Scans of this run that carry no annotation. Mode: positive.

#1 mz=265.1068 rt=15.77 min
145.066 = 13 / 173.015 = 11 / 173.062 = 24 / 175.111 = 19 / 177.128 = 13 / 179.053 = 20 / 205.084 = 84 / 217.097 = 11 / 217.139 = 86 / 219.157 = 92 / 229.121 = 17 / 245.178 = 34 / 247.131 = 100 / 247.190 = 15

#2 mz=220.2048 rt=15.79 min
112.112 = 1 / 122.097 = 1 / 134.991 = 1 / 135.122 = 1 / 136.111 = 3 / 150.123 = 1 / 161.976 = 1 / 185.112 = 1 / 185.142 = 1 / 202.126 = 1 / 204.155 = 1 / 205.161 = 28 / 218.141 = 4 / 220.205 = 100

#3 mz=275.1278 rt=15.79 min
158.977 = 7 / 160.991 = 6 / 188.015 = 6 / 188.987 = 6 / 191.084 = 9 / 229.018 = 3 / 229.103 = 4 / 229.134 = 5 / 239.180 = 5 / 257.124 = 5 / 257.144 = 3 / 257.186 = 9 / 257.222 = 4 / 275.129 = 100

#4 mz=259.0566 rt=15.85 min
143.012 = 3 / 163.142 = 4 / 171.099 = 3 / 175.110 = 4 / 185.116 = 5 / 189.129 = 19 / 224.206 = 4 / 231.139 = 3 / 241.083 = 9 / 241.122 = 5 / 241.194 = 9 / 242.200 = 20 / 255.093 = 4 / 259.058 = 100

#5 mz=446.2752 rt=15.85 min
136.059 = 3 / 136.068 = 4 / 147.065 = 9 / 149.050 = 2 / 207.032 = 8 / 325.991 = 14 / 341.021 = 85 / 342.010 = 62 / 342.027 = 100 / 428.254 = 19 / 429.092 = 16 / 430.088 = 60

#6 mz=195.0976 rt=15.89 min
105.032 = 18 / 109.018 = 14 / 135.117 = 33 / 135.128 = 15 / 139.083 = 16 / 149.028 = 100 / 149.139 = 41 / 159.113 = 11 / 159.125 = 25 / 166.114 = 11 / 177.083 = 29 / 177.091 = 27 / 177.120 = 18 / 177.153 = 24

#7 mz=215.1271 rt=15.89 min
97.062 = 13 / 99.044 = 16 / 109.100 = 26 / 121.100 = 11 / 123.081 = 26 / 123.119 = 13 / 127.111 = 93 / 133.101 = 11 / 157.035 = 34 / 169.123 = 50 / 197.093 = 13 / 197.148 = 12 / 198.151 = 12 / 215.125 = 100

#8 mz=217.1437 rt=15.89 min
69.071 = 21 / 89.060 = 12 / 111.118 = 100 / 129.071 = 18 / 129.129 = 36 / 135.116 = 15 / 147.080 = 14 / 153.128 = 13 / 155.071 = 22 / 173.082 = 32 / 176.017 = 7 / 181.120 = 7 / 199.137 = 93 / 199.171 = 35

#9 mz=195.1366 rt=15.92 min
135.115 = 72 / 149.018 = 53 / 149.030 = 32 / 149.054 = 54 / 149.097 = 36 / 149.132 = 100 / 153.049 = 63 / 159.115 = 92 / 163.073 = 31 / 167.068 = 37 / 177.055 = 30 / 177.091 = 38 / 177.128 = 73 / 177.165 = 54

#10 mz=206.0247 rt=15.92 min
86.005 = 1 / 111.985 = 10 / 121.030 = 16 / 145.108 = 1 / 149.028 = 1 / 150.026 = 6 / 150.136 = 1 / 156.053 = 1 / 158.973 = 7 / 164.973 = 1 / 175.967 = 1 / 187.989 = 2 / 188.011 = 4 / 206.028 = 100

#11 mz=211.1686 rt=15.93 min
99.046 = 15 / 119.086 = 12 / 133.101 = 35 / 135.117 = 60 / 147.118 = 26 / 147.128 = 12 / 165.112 = 17 / 165.128 = 23 / 169.062 = 29 / 175.148 = 100 / 193.119 = 17 / 193.130 = 13 / 193.161 = 72 / 211.167 = 95

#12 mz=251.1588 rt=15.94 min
75.027 = 9 / 121.027 = 7 / 131.080 = 6 / 139.040 = 28 / 149.023 = 9 / 167.093 = 8 / 177.061 = 7 / 178.103 = 6 / 193.128 = 5 / 205.124 = 6 / 209.082 = 6 / 215.139 = 13 / 233.138 = 100 / 233.180 = 8

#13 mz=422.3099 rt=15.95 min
155.107 = 19 / 179.146 = 16 / 227.136 = 22 / 229.152 = 60 / 269.177 = 100 / 277.220 = 29 / 295.240 = 13 / 348.135 = 16 / 351.254 = 48 / 351.279 = 18 / 369.261 = 17 / 369.275 = 21 / 404.265 = 18 / 404.288 = 18

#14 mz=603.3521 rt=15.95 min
145.101 = 4 / 159.064 = 3 / 209.165 = 3 / 216.123 = 15 / 242.155 = 5 / 275.196 = 10 / 349.206 = 2 / 351.222 = 7 / 371.215 = 8 / 389.223 = 22 / 389.246 = 12 / 603.353 = 100

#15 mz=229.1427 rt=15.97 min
109.104 = 6 / 129.064 = 3 / 141.959 = 3 / 147.117 = 11 / 155.106 = 7 / 165.125 = 11 / 175.114 = 6 / 182.986 = 4 / 183.052 = 7 / 185.083 = 5 / 193.126 = 7 / 201.058 = 6 / 211.134 = 100 / 229.140 = 73

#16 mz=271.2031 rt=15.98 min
183.056 = 10 / 195.140 = 19 / 213.166 = 8 / 225.074 = 15 / 229.086 = 12 / 229.097 = 7 / 229.218 = 29 / 235.175 = 13 / 237.149 = 16 / 253.084 = 13 / 253.153 = 21 / 253.193 = 12 / 254.176 = 91 / 271.199 = 100

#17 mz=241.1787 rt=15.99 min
135.118 = 13 / 149.132 = 53 / 159.117 = 23 / 177.128 = 22 / 177.169 = 11 / 195.140 = 100 / 199.079 = 14 / 205.123 = 16 / 205.194 = 16 / 211.090 = 17 / 223.085 = 24 / 223.134 = 44 / 223.174 = 32 / 223.205 = 13

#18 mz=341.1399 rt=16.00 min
137.062 = 44 / 159.117 = 22 / 175.074 = 26 / 182.120 = 46 / 202.106 = 36 / 263.111 = 31 / 270.094 = 42 / 271.098 = 55 / 283.099 = 20 / 291.100 = 77 / 305.242 = 45 / 311.130 = 46 / 323.126 = 100 / 323.186 = 28

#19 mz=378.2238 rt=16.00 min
95.087 = 2 / 122.053 = 21 / 123.117 = 6 / 124.107 = 2 / 184.132 = 3 / 193.152 = 2 / 202.101 = 2 / 228.139 = 2 / 252.185 = 2 / 290.055 = 2 / 360.121 = 3 / 360.188 = 5 / 360.237 = 7 / 378.226 = 100

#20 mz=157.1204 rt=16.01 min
55.059 = 6 / 69.072 = 12 / 83.088 = 6 / 97.065 = 15 / 97.103 = 14 / 98.976 = 36 / 101.000 = 9 / 111.046 = 10 / 115.041 = 18 / 121.103 = 16 / 125.094 = 8 / 139.076 = 10 / 139.113 = 100 / 157.121 = 95

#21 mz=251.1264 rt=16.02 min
75.027 = 6 / 120.084 = 7 / 121.027 = 6 / 121.083 = 6 / 129.078 = 5 / 139.039 = 15 / 166.086 = 10 / 167.089 = 15 / 205.097 = 4 / 205.148 = 5 / 209.079 = 5 / 233.137 = 100 / 233.163 = 19 / 251.130 = 82

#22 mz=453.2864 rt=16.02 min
109.100 = 2 / 202.105 = 7 / 219.178 = 68 / 235.121 = 100 / 275.220 = 2 / 408.277 = 4 / 435.254 = 4 / 435.278 = 5 / 435.312 = 3 / 435.326 = 2 / 453.286 = 89

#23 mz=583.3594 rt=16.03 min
123.119 = 4 / 159.063 = 3 / 168.139 = 7 / 216.123 = 56 / 219.177 = 2 / 242.146 = 3 / 286.163 = 1 / 298.195 = 4 / 298.208 = 6 / 367.178 = 4 / 369.245 = 2 / 416.250 = 2 / 581.485 = 3 / 583.363 = 100

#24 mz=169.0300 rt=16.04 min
67.062 = 3 / 79.055 = 5 / 81.034 = 3 / 81.070 = 12 / 109.010 = 44 / 123.112 = 4 / 125.043 = 100 / 133.103 = 4 / 151.023 = 92 / 151.115 = 14

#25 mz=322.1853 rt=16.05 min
157.044 = 23 / 158.977 = 30 / 160.989 = 19 / 166.088 = 18 / 188.019 = 16 / 188.978 = 18 / 188.991 = 27 / 203.089 = 27 / 228.099 = 20 / 234.019 = 50 / 234.136 = 21 / 304.155 = 100 / 304.173 = 27 / 304.194 = 32

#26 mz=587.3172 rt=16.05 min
123.120 = 3 / 159.070 = 3 / 176.092 = 2 / 202.114 = 2 / 216.121 = 33 / 242.149 = 2 / 289.117 = 1 / 326.196 = 4 / 333.182 = 2 / 361.178 = 2 / 373.200 = 40 / 399.202 = 2 / 416.217 = 3 / 587.320 = 100

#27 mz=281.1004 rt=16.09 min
55.020 = 5 / 83.051 = 8 / 121.029 = 1 / 235.159 = 6 / 263.174 = 4 / 281.099 = 100

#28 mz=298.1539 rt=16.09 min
133.062 = 4 / 134.072 = 5 / 144.082 = 8 / 182.062 = 13 / 252.199 = 12 / 253.127 = 6 / 253.139 = 4 / 263.173 = 4 / 270.168 = 5 / 280.149 = 6 / 280.190 = 9 / 281.131 = 10 / 282.054 = 56 / 298.155 = 100

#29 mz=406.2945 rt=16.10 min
202.109 = 18 / 243.135 = 13 / 253.159 = 9 / 307.241 = 28 / 317.230 = 18 / 335.237 = 100 / 352.258 = 16 / 352.275 = 12 / 353.251 = 77 / 370.278 = 58 / 371.258 = 20 / 388.285 = 53 / 389.270 = 19 / 406.292 = 82

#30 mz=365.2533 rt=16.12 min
123.117 = 9 / 157.124 = 7 / 161.101 = 7 / 202.107 = 19 / 227.089 = 11 / 237.164 = 7 / 245.198 = 9 / 273.187 = 100 / 285.189 = 7 / 291.203 = 13 / 307.236 = 7 / 347.188 = 22 / 347.218 = 49 / 355.270 = 14

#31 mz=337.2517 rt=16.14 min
157.100 = 2 / 195.118 = 2 / 209.131 = 7 / 211.148 = 2 / 223.146 = 2 / 224.125 = 2 / 225.166 = 2 / 227.144 = 5 / 237.162 = 3 / 263.184 = 2 / 293.234 = 3 / 301.219 = 3 / 319.246 = 25 / 337.254 = 100

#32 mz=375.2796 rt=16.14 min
200.154 = 2 / 211.140 = 3 / 213.157 = 3 / 215.178 = 2 / 229.192 = 2 / 241.192 = 2 / 247.155 = 2 / 249.176 = 3 / 321.246 = 3 / 339.260 = 11 / 355.262 = 20 / 357.271 = 100 / 359.065 = 3 / 375.279 = 32

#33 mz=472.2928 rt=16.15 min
123.117 = 2 / 159.065 = 2 / 176.091 = 1 / 201.114 = 1 / 216.125 = 35 / 258.171 = 35 / 284.185 = 1 / 298.204 = 2 / 340.253 = 2 / 355.264 = 2 / 429.242 = 1 / 431.276 = 6 / 447.248 = 2 / 472.294 = 100

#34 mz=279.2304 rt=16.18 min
149.024 = 100 / 205.087 = 10 / 261.223 = 4 / 279.233 = 23

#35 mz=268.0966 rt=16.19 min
136.059 = 12 / 194.097 = 12 / 194.116 = 7 / 197.111 = 13 / 202.108 = 7 / 222.092 = 28 / 232.142 = 5 / 241.139 = 9 / 250.086 = 100 / 250.136 = 12 / 250.152 = 6 / 250.194 = 6 / 251.162 = 9 / 259.150 = 7

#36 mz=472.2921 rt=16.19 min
123.119 = 4 / 159.066 = 2 / 176.092 = 1 / 201.115 = 1 / 216.124 = 25 / 218.141 = 2 / 258.172 = 49 / 284.185 = 1 / 298.208 = 1 / 340.247 = 1 / 431.276 = 3 / 472.292 = 100

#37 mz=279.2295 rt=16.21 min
149.024 = 100 / 205.087 = 11 / 221.154 = 3 / 261.150 = 2 / 261.218 = 2 / 279.232 = 12

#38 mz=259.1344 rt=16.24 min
131.084 = 12 / 143.093 = 5 / 159.084 = 26 / 171.119 = 10 / 173.100 = 11 / 185.120 = 5 / 189.132 = 20 / 199.110 = 6 / 201.092 = 100 / 213.119 = 5 / 241.086 = 10 / 241.121 = 7 / 241.136 = 13 / 241.198 = 5

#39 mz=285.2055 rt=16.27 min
153.999 = 11 / 169.114 = 8 / 171.023 = 53 / 185.126 = 9 / 203.180 = 34 / 221.194 = 17 / 231.142 = 7 / 239.086 = 100 / 249.162 = 12 / 249.185 = 23 / 257.077 = 10 / 267.108 = 9 / 267.131 = 10 / 267.202 = 25

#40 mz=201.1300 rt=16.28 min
81.071 = 3 / 95.088 = 4 / 121.097 = 3 / 128.948 = 2 / 137.133 = 10 / 147.120 = 10 / 155.106 = 3 / 155.143 = 3 / 159.969 = 2 / 182.960 = 4 / 183.079 = 2 / 183.139 = 88 / 184.074 = 2 / 201.132 = 100

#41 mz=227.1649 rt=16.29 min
97.102 = 4 / 111.078 = 4 / 121.102 = 4 / 163.148 = 13 / 164.151 = 12 / 173.135 = 8 / 174.134 = 4 / 180.174 = 4 / 181.179 = 45 / 182.160 = 8 / 191.152 = 4 / 199.191 = 12 / 209.173 = 100 / 210.159 = 8

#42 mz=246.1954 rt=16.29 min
180.175 = 9 / 182.172 = 4 / 182.189 = 4 / 201.138 = 4 / 208.167 = 9 / 208.176 = 6 / 210.179 = 28 / 226.181 = 17 / 228.188 = 100 / 228.226 = 2 / 246.192 = 13

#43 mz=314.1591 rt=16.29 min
121.101 = 20 / 123.117 = 100 / 150.064 = 14 / 192.061 = 18 / 200.163 = 23 / 201.173 = 39 / 202.111 = 23 / 214.145 = 93 / 227.140 = 14 / 261.193 = 19 / 278.218 = 85 / 296.204 = 19 / 296.220 = 18 / 296.258 = 18

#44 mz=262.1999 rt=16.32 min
158.976 = 71 / 160.019 = 34 / 178.124 = 36 / 184.140 = 57 / 191.145 = 38 / 206.085 = 39 / 209.107 = 39 / 216.087 = 40 / 217.152 = 83 / 221.151 = 67 / 227.119 = 41 / 242.169 = 100 / 258.163 = 58 / 258.175 = 90

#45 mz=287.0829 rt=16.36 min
69.047 = 10 / 111.118 = 18 / 113.059 = 9 / 173.019 = 15 / 185.015 = 9 / 199.170 = 15 / 202.105 = 18 / 213.087 = 9 / 219.175 = 71 / 241.083 = 100 / 241.203 = 13 / 269.139 = 15 / 269.179 = 11 / 269.227 = 9

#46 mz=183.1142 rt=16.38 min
97.971 = 4 / 98.984 = 3 / 105.032 = 6 / 109.024 = 4 / 126.949 = 5 / 127.014 = 5 / 129.071 = 20 / 137.058 = 6 / 137.962 = 4 / 141.071 = 41 / 141.960 = 14 / 155.048 = 11 / 155.085 = 15 / 183.116 = 100

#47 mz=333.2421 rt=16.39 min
187.118 = 3 / 197.143 = 5 / 201.125 = 4 / 202.107 = 4 / 215.144 = 22 / 223.147 = 9 / 223.166 = 3 / 241.159 = 4 / 241.168 = 4 / 253.198 = 9 / 255.195 = 4 / 279.209 = 34 / 297.218 = 100 / 315.228 = 21

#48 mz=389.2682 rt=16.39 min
223.062 = 3 / 229.159 = 7 / 241.054 = 2 / 245.158 = 4 / 259.165 = 3 / 293.200 = 3 / 317.228 = 6 / 325.252 = 3 / 335.236 = 23 / 353.247 = 98 / 356.069 = 3 / 356.707 = 3 / 371.256 = 100 / 389.265 = 86

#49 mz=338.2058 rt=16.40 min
123.119 = 20 / 124.111 = 17 / 202.109 = 39 / 214.135 = 12 / 216.116 = 9 / 216.129 = 28 / 261.150 = 9 / 270.171 = 12 / 292.263 = 9 / 320.178 = 13 / 320.205 = 11 / 320.254 = 42 / 321.245 = 9 / 338.202 = 100

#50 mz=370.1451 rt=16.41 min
123.116 = 7 / 140.084 = 9 / 155.032 = 6 / 202.112 = 9 / 219.175 = 8 / 250.161 = 7 / 251.098 = 10 / 323.145 = 10 / 325.129 = 5 / 334.180 = 11 / 334.241 = 9 / 352.193 = 9 / 352.244 = 15 / 370.149 = 100

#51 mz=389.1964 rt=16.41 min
202.109 = 3 / 223.069 = 4 / 227.142 = 4 / 229.158 = 8 / 231.034 = 3 / 245.152 = 4 / 261.186 = 4 / 317.228 = 9 / 335.238 = 25 / 353.140 = 6 / 353.250 = 90 / 356.073 = 5 / 369.199 = 4 / 371.258 = 100

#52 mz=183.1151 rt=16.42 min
98.986 = 12 / 105.037 = 10 / 117.074 = 3 / 127.016 = 8 / 127.029 = 3 / 129.072 = 19 / 137.963 = 5 / 138.972 = 3 / 141.070 = 32 / 141.962 = 8 / 155.048 = 15 / 155.068 = 5 / 155.088 = 14 / 183.117 = 100

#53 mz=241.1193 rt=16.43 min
67.056 = 7 / 81.072 = 9 / 85.067 = 7 / 93.071 = 7 / 121.101 = 5 / 131.087 = 8 / 133.102 = 12 / 135.117 = 16 / 149.133 = 47 / 159.118 = 31 / 177.128 = 29 / 195.139 = 100 / 223.172 = 11 / 241.119 = 27

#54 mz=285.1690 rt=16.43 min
153.994 = 9 / 161.132 = 8 / 183.020 = 23 / 185.131 = 16 / 203.141 = 10 / 203.152 = 10 / 203.185 = 8 / 221.154 = 44 / 231.138 = 31 / 239.087 = 100 / 249.148 = 44 / 267.072 = 8 / 267.195 = 14 / 267.215 = 9

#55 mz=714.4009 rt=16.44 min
227.038 = 6 / 239.077 = 5 / 266.063 = 29 / 267.070 = 100 / 332.141 = 6 / 348.142 = 11 / 348.160 = 5 / 349.148 = 47 / 366.158 = 24 / 367.157 = 49 / 384.170 = 23 / 385.172 = 71 / 478.198 = 22 / 560.286 = 10

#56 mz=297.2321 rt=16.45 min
135.119 = 6 / 137.128 = 5 / 149.134 = 5 / 153.122 = 10 / 163.136 = 7 / 173.113 = 6 / 251.228 = 7 / 261.218 = 16 / 265.018 = 8 / 277.217 = 15 / 279.194 = 6 / 279.225 = 79 / 281.052 = 100 / 297.231 = 46

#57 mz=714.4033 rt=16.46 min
227.036 = 5 / 253.053 = 4 / 266.062 = 27 / 267.070 = 100 / 332.146 = 9 / 348.148 = 20 / 349.149 = 57 / 350.155 = 6 / 366.155 = 16 / 367.161 = 48 / 384.174 = 20 / 385.170 = 68 / 438.177 = 6 / 478.198 = 19

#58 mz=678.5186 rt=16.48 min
149.133 = 10 / 151.111 = 5 / 155.106 = 33 / 171.102 = 17 / 173.119 = 19 / 177.126 = 5 / 179.146 = 7 / 195.139 = 100 / 213.150 = 47 / 259.204 = 8 / 277.218 = 77 / 295.229 = 87 / 349.143 = 11 / 353.234 = 7

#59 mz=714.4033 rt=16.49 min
227.039 = 6 / 266.063 = 32 / 267.068 = 100 / 268.077 = 5 / 332.146 = 9 / 348.144 = 22 / 349.147 = 51 / 350.155 = 6 / 366.151 = 19 / 367.158 = 57 / 384.171 = 28 / 385.169 = 67 / 438.173 = 6 / 478.202 = 21

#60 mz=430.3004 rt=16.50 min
187.011 = 9 / 216.121 = 11 / 227.038 = 9 / 243.071 = 9 / 266.062 = 100 / 267.070 = 11 / 271.065 = 18 / 309.079 = 8 / 337.252 = 22 / 348.141 = 14 / 366.156 = 11 / 371.150 = 18 / 389.165 = 60 / 412.287 = 44

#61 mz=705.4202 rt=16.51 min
243.098 = 15 / 257.117 = 3 / 337.201 = 5 / 339.192 = 19 / 353.233 = 22 / 357.202 = 11 / 375.212 = 100 / 409.218 = 7 / 449.251 = 8 / 491.296 = 3 / 531.327 = 15 / 549.337 = 3 / 613.401 = 10 / 613.436 = 3

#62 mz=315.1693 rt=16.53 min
151.112 = 5 / 179.121 = 6 / 227.035 = 11 / 237.174 = 5 / 245.049 = 4 / 251.232 = 4 / 255.144 = 5 / 255.160 = 8 / 277.228 = 6 / 279.195 = 5 / 279.224 = 16 / 297.044 = 4 / 297.162 = 100 / 297.231 = 23

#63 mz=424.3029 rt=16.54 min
162.077 = 1 / 202.107 = 3 / 284.182 = 1 / 295.201 = 2 / 302.194 = 6 / 324.218 = 22 / 325.159 = 2 / 339.178 = 2 / 369.221 = 2 / 388.165 = 2 / 388.239 = 1 / 406.195 = 1 / 406.232 = 2 / 424.307 = 100

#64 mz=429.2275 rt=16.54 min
133.064 = 88 / 155.108 = 33 / 195.137 = 16 / 265.126 = 100 / 277.213 = 22 / 279.120 = 16 / 295.239 = 17 / 341.022 = 45 / 347.148 = 16 / 365.157 = 17 / 369.196 = 17 / 371.202 = 17 / 388.175 = 58 / 411.188 = 19

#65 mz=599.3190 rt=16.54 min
123.114 = 2 / 159.067 = 1 / 202.106 = 3 / 216.124 = 31 / 242.139 = 2 / 255.164 = 1 / 298.209 = 2 / 338.198 = 7 / 345.171 = 2 / 353.227 = 2 / 385.196 = 50 / 411.221 = 1 / 552.318 = 5 / 599.320 = 100

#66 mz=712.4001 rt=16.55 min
225.043 = 13 / 265.068 = 16 / 307.091 = 10 / 346.151 = 10 / 347.147 = 34 / 348.166 = 9 / 364.155 = 19 / 365.161 = 33 / 382.141 = 17 / 383.171 = 100 / 397.143 = 10 / 397.160 = 11 / 519.255 = 10 / 554.277 = 9

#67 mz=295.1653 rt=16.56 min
125.096 = 3 / 135.118 = 3 / 147.117 = 2 / 149.132 = 3 / 151.112 = 5 / 161.132 = 4 / 163.112 = 2 / 171.103 = 10 / 179.144 = 3 / 231.213 = 3 / 241.196 = 5 / 249.223 = 6 / 259.206 = 10 / 277.218 = 100

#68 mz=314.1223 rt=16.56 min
155.107 = 8 / 156.112 = 8 / 171.104 = 5 / 182.081 = 84 / 232.216 = 5 / 242.198 = 7 / 250.230 = 13 / 260.214 = 6 / 261.189 = 8 / 278.221 = 96 / 279.197 = 19 / 296.163 = 11 / 296.233 = 100 / 297.203 = 13

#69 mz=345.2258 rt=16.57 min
109.101 = 11 / 123.115 = 7 / 155.107 = 100 / 191.070 = 7 / 211.132 = 7 / 273.184 = 7 / 291.201 = 27 / 300.182 = 20 / 309.177 = 9 / 309.199 = 6 / 309.224 = 16 / 327.214 = 23 / 327.235 = 10 / 345.223 = 89

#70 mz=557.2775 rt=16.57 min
227.028 = 34 / 227.041 = 67 / 267.059 = 38 / 349.144 = 74 / 349.164 = 31 / 367.160 = 100 / 367.179 = 35 / 369.196 = 27 / 385.149 = 34 / 385.169 = 60 / 399.149 = 32 / 444.184 = 49 / 451.203 = 68 / 539.372 = 80

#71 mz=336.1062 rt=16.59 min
155.030 = 5 / 159.065 = 6 / 202.109 = 6 / 204.063 = 100 / 248.060 = 3 / 272.207 = 4 / 282.197 = 3 / 300.205 = 5 / 300.237 = 3 / 318.158 = 2 / 318.200 = 3 / 318.222 = 7 / 318.248 = 6 / 336.107 = 79

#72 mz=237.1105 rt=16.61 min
119.087 = 17 / 131.034 = 10 / 135.082 = 45 / 163.044 = 9 / 177.089 = 11 / 179.032 = 11 / 191.136 = 11 / 195.100 = 13 / 209.155 = 11 / 217.142 = 64 / 217.152 = 15 / 219.088 = 14 / 219.160 = 100 / 237.112 = 93

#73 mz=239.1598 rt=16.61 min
105.035 = 12 / 121.106 = 4 / 137.056 = 4 / 163.077 = 100 / 165.016 = 5 / 165.129 = 4 / 175.105 = 5 / 179.103 = 3 / 193.047 = 11 / 197.077 = 13 / 211.151 = 5 / 221.090 = 10 / 221.133 = 4 / 221.155 = 10

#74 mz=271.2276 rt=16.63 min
97.103 = 20 / 147.116 = 22 / 157.100 = 28 / 179.141 = 24 / 197.085 = 28 / 217.193 = 50 / 225.159 = 97 / 229.218 = 36 / 235.205 = 90 / 236.205 = 36 / 253.097 = 21 / 253.141 = 36 / 253.210 = 100 / 254.212 = 82

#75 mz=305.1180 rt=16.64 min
141.036 = 21 / 155.046 = 33 / 156.052 = 23 / 167.072 = 14 / 189.129 = 29 / 190.989 = 27 / 199.068 = 15 / 202.107 = 15 / 243.144 = 14 / 287.107 = 20 / 287.148 = 16 / 287.199 = 23 / 287.250 = 16 / 305.118 = 100

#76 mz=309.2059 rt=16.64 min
124.046 = 11 / 133.100 = 6 / 137.062 = 8 / 161.099 = 8 / 179.109 = 16 / 180.112 = 71 / 221.153 = 22 / 227.166 = 10 / 235.145 = 16 / 263.113 = 6 / 267.109 = 8 / 273.190 = 44 / 291.197 = 100 / 309.204 = 95

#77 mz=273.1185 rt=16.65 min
135.119 = 2 / 145.101 = 4 / 147.116 = 4 / 159.117 = 4 / 161.132 = 7 / 173.133 = 3 / 175.145 = 2 / 199.148 = 4 / 201.168 = 2 / 213.167 = 7 / 227.181 = 3 / 255.212 = 100 / 273.118 = 45

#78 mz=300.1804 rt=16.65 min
86.061 = 19 / 100.075 = 2 / 112.078 = 6 / 115.041 = 4 / 123.116 = 52 / 132.106 = 2 / 168.091 = 3 / 168.140 = 80 / 216.121 = 2 / 227.147 = 2 / 265.188 = 3 / 284.050 = 10 / 300.184 = 100

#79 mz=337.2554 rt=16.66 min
117.093 = 4 / 145.120 = 10 / 203.160 = 5 / 209.136 = 13 / 227.143 = 10 / 237.167 = 3 / 255.211 = 6 / 261.207 = 5 / 273.224 = 7 / 279.206 = 7 / 291.228 = 4 / 301.220 = 4 / 319.243 = 33 / 337.251 = 100

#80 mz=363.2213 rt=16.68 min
123.119 = 4 / 167.090 = 4 / 181.081 = 12 / 185.122 = 7 / 202.109 = 5 / 221.112 = 6 / 253.225 = 4 / 285.182 = 9 / 309.238 = 5 / 327.194 = 8 / 327.225 = 8 / 345.161 = 7 / 345.213 = 100 / 363.225 = 82

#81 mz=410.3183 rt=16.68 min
211.138 = 4 / 214.171 = 4 / 319.251 = 6 / 320.252 = 3 / 321.252 = 16 / 337.259 = 11 / 339.261 = 54 / 354.278 = 20 / 355.289 = 3 / 356.289 = 100 / 357.206 = 4 / 372.308 = 7 / 374.300 = 25 / 374.330 = 4

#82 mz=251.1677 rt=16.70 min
75.027 = 5 / 93.071 = 10 / 119.086 = 6 / 133.103 = 5 / 137.097 = 7 / 139.039 = 8 / 153.055 = 7 / 187.110 = 7 / 191.108 = 8 / 205.125 = 8 / 207.103 = 5 / 215.107 = 8 / 233.136 = 100 / 233.184 = 5

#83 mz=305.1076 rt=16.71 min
121.032 = 19 / 121.065 = 31 / 123.048 = 13 / 147.124 = 13 / 155.051 = 31 / 165.053 = 23 / 170.072 = 14 / 189.132 = 23 / 247.175 = 14 / 269.155 = 15 / 287.100 = 20 / 287.161 = 14 / 288.127 = 20 / 305.112 = 100

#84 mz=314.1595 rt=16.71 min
83.087 = 16 / 100.039 = 24 / 115.042 = 4 / 122.108 = 4 / 182.115 = 100 / 202.107 = 6 / 255.213 = 5 / 261.167 = 8 / 273.125 = 8 / 273.149 = 5 / 296.227 = 7 / 297.212 = 22 / 314.160 = 95

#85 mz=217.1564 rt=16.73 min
69.072 = 5 / 89.061 = 3 / 111.117 = 32 / 129.072 = 7 / 129.128 = 12 / 143.088 = 4 / 155.068 = 7 / 157.995 = 3 / 161.097 = 3 / 171.129 = 3 / 173.080 = 13 / 189.163 = 3 / 199.174 = 9 / 217.157 = 100

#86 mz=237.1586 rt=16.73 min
163.153 = 1 / 173.136 = 1 / 177.169 = 1 / 179.066 = 1 / 181.100 = 11 / 191.148 = 1 / 191.185 = 2 / 195.095 = 1 / 195.176 = 1 / 217.141 = 15 / 219.086 = 2 / 219.110 = 1 / 219.156 = 32 / 237.161 = 100

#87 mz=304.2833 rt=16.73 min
111.113 = 1 / 113.060 = 2 / 118.088 = 3 / 123.120 = 2 / 169.123 = 3 / 202.106 = 3 / 202.113 = 3 / 242.249 = 3 / 251.204 = 2 / 286.127 = 1 / 286.146 = 1 / 286.211 = 1 / 286.275 = 7 / 304.285 = 100

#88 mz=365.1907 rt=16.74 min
142.051 = 9 / 143.093 = 7 / 150.103 = 7 / 151.116 = 14 / 167.106 = 13 / 198.112 = 100 / 202.109 = 6 / 273.184 = 7 / 283.210 = 7 / 301.243 = 7 / 347.153 = 6 / 347.194 = 25 / 347.240 = 7 / 347.306 = 19

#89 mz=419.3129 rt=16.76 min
143.092 = 18 / 149.023 = 46 / 284.176 = 38 / 331.182 = 41 / 337.201 = 41 / 347.282 = 70 / 365.281 = 100 / 401.296 = 15

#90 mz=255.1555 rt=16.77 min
139.114 = 3 / 159.113 = 6 / 167.109 = 3 / 173.133 = 8 / 191.186 = 3 / 201.125 = 3 / 209.076 = 8 / 219.141 = 7 / 219.170 = 4 / 237.066 = 25 / 237.099 = 7 / 237.156 = 25 / 237.184 = 15 / 255.159 = 100

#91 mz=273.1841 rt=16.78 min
135.121 = 4 / 149.134 = 8 / 159.117 = 6 / 161.137 = 6 / 185.151 = 5 / 190.989 = 5 / 217.195 = 4 / 227.185 = 4 / 237.181 = 4 / 245.191 = 11 / 255.145 = 4 / 255.174 = 10 / 255.212 = 57 / 273.184 = 100

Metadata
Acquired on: TripleTOF 5600
Preparation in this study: Cell-free supernatant lyophilized, extracted with cold acetone, resuspended in water:acetonitrile 95:5. Phenyl-Hexyl nanoLC, TripleTOF 5600+ ESI positive, data-dependent acquisition.
Run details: treatment: 1 M NaCl (optimal); material: culture medium; run type: medium control; method: TripleTOF 5600+ positive, Phenyl-Hexyl nanoLC
Dataset: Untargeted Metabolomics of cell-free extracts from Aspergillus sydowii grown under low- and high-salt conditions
